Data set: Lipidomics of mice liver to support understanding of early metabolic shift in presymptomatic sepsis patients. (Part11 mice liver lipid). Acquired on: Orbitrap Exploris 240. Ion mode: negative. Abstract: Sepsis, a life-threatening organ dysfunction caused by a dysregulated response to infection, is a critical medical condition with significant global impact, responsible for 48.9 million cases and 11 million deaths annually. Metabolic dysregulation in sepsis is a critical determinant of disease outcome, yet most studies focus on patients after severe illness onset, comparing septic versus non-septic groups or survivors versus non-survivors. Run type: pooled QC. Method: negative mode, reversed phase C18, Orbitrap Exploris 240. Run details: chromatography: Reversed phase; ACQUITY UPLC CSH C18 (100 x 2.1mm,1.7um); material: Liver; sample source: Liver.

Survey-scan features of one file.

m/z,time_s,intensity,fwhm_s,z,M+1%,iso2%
922.578,583,2.4e6,14,1,55,17
858.526,583,1.7e6,14,1,56,19
803.105,586,1.0e7,13,1,76,64
743.139,603,1.7e6,10,1,68,53
595.101,606,1.8e6,9,1,47,37
830.591,606,4.5e7,12,1,50,15
893.155,606,9.9e6,10,1,82,74
965.195,607,1.7e7,9,1,90,87
803.105,607,3.2e6,10,1,78,64
875.145,608,6.7e6,9,1,82,72
898.578,608,3.9e6,14,1,50,16
960.549,608,1.9e6,14,-,-,-
1025.162,614,9.8e6,11,1,98,97
1085.128,624,1.6e6,10,1,97,102
817.157,625,4.9e6,8,1,67,58
907.208,625,3.0e6,10,1,83,74
743.139,626,1.6e7,10,1,67,55
1051.249,627,1.7e6,14,-,-,-
240.059,627,4.0e6,10,1,8,-
241.056,627,2.7e6,10,-,-,-
239.060,628,2.8e7,10,-,-,-
223.028,628,2.3e7,10,-,-,-
387.097,628,9.0e6,10,1,32,19
1042.242,628,5.1e6,14,1,94,83
297.047,628,4.7e6,10,-,-,-
1093.240,628,2.9e6,14,1,84,-
1053.249,628,1.7e6,13,-,-,-
1025.253,629,1.3e8,10,1,98,91
766.539,629,6.8e7,12,1,52,15
202.079,629,4.4e6,11,1,13,-
1052.250,629,1.6e6,14,-,-,-
313.078,629,3.1e7,10,1,24,15
896.496,629,3.1e6,14,1,49,-
225.025,629,2.3e6,10,-,-,-
1017.223,630,1.1e7,14,1,72,46
224.027,630,3.2e6,9,1,8,-
1015.224,631,9.2e6,14,1,96,-
834.526,631,4.6e6,16,1,51,-
595.101,635,2.4e6,9,1,46,36
1095.216,636,1.2e7,21,1,97,86
792.554,636,2.4e6,10,1,47,14
1114.141,637,1.9e6,13,1,88,107
965.195,638,1.7e6,12,1,91,87
893.155,639,1.8e6,11,1,91,78
1106.110,640,2.2e6,18,1,81,63
1104.112,640,1.6e6,10,1,86,-
742.539,655,1.2e7,11,1,45,13
206.973,657,3.6e6,33,-,-,-
856.607,657,2.8e6,12,1,52,15
1025.162,670,2.0e6,24,1,100,97
743.139,684,2.3e6,9,1,68,56
1011.200,724,2.1e6,11,1,91,90
1035.231,751,5.8e6,12,1,84,70
832.607,753,2.6e6,16,1,51,15
1038.230,753,2.3e6,12,-,-,-
1046.124,753,1.9e6,14,1,69,54
1002.172,763,1.7e6,13,-,-,-
1011.200,765,3.8e6,12,1,99,88
1001.172,765,1.9e6,13,-,-,-
1079.187,765,1.9e6,13,1,92,-
1003.170,766,2.2e6,14,1,71,48
1081.169,782,3.1e6,9,1,93,-
1029.192,782,1.6e6,7,-,-,-
1003.170,783,2.3e6,8,1,73,53
1001.171,783,2.0e6,8,1,96,-
1030.193,783,1.7e6,8,1,58,32
1079.188,784,1.9e6,8,1,95,-
876.145,784,2.8e6,8,-,-,-
593.122,788,3.6e6,4,1,54,38
1169.236,789,9.0e6,7,1,93,-
1172.234,789,5.7e6,8,1,57,-
1099.271,791,2.4e8,5,1,102,100
239.060,791,8.4e7,4,-,-,-
223.028,791,7.6e7,5,-,-,-
313.078,791,3.0e7,5,1,23,15
1091.242,791,2.4e7,5,1,78,59
1089.242,791,1.9e7,5,1,101,-
202.079,791,1.3e7,5,1,10,-
387.097,791,1.3e7,4,1,27,16
240.058,791,1.2e7,4,1,8,-
224.027,791,9.6e6,4,1,8,-
225.025,791,8.0e6,4,-,-,-
241.056,791,7.7e6,5,-,-,-
297.047,791,6.2e6,5,1,20,16
1116.266,791,5.0e6,5,1,105,-
203.087,791,3.6e6,5,-,-,-
1167.259,791,3.5e6,5,1,94,-
1125.268,791,2.2e6,5,1,101,108
1101.428,791,1.6e6,4,-,-,-
1115.210,791,8.8e6,4,1,70,68
744.554,791,1.7e6,6,1,56,-
1174.232,791,1.7e6,7,-,-,-
858.622,791,1.6e6,6,1,56,-
965.195,792,5.6e7,5,1,91,80
1025.161,792,2.7e7,5,1,93,91
875.145,792,2.1e7,5,1,85,78
1071.167,792,1.1e7,5,1,102,97
1171.234,792,8.1e6,8,-,-,-
893.155,792,4.7e6,7,1,72,71
804.105,792,4.2e6,5,-,-,-
